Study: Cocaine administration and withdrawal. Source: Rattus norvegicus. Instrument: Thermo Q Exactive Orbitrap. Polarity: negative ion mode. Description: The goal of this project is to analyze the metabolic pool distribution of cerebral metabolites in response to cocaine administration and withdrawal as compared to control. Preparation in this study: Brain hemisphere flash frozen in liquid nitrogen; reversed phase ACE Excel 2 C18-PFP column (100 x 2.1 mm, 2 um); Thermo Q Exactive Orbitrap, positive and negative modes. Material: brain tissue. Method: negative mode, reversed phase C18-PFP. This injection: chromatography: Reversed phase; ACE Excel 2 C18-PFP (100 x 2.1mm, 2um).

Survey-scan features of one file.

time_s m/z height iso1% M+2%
215 747.9 3.7e4 - -
215 997.8 2.5e4 - -
215 598.4 2.3e4 - -
215 755.6 1.0e4 - -
215 903.7 9.1e3 - -
216 748.6 3.0e4 - -
216 892.1 1.1e4 66 -
216 638.8 3.1e4 10 5
216 639.4 9.3e3 - -
217 512.5 2.5e4 - -
217 487.4 2.3e4 33 -
217 527.1 2.2e4 29 10
217 473.4 1.1e4 26 -
217 489.4 9.9e3 37 -
217 457.3 8.2e3 - -
217 909.0 7.0e3 - -
217 868.6 5.7e3 - -
218 885.6 1.6e4 27 -
218 857.5 1.4e4 46 15
218 865.3 1.3e4 50 -
218 886.2 6.8e3 52 -
218 974.6 5.8e3 - -
218 794.8 9.5e3 - -
218 845.2 6.1e3 - -
218 794.5 8.6e3 81 -
218 984.3 7.1e3 - -
219 806.0 1.1e4 - -
219 428.3 9.9e3 44 -
219 816.4 8.9e3 - -
219 899.8 6.3e3 - -
220 828.3 1.5e4 33 16
220 243.1 9.3e3 - -
220 410.3 2.9e4 31 6
220 856.8 2.4e4 - -
220 984.9 2.1e4 - -
220 926.8 1.1e4 33 -
220 336.3 8.1e3 - -
220 221.1 6.0e3 - -
220 995.7 6.0e3 - -
221 916.3 2.9e4 14 -
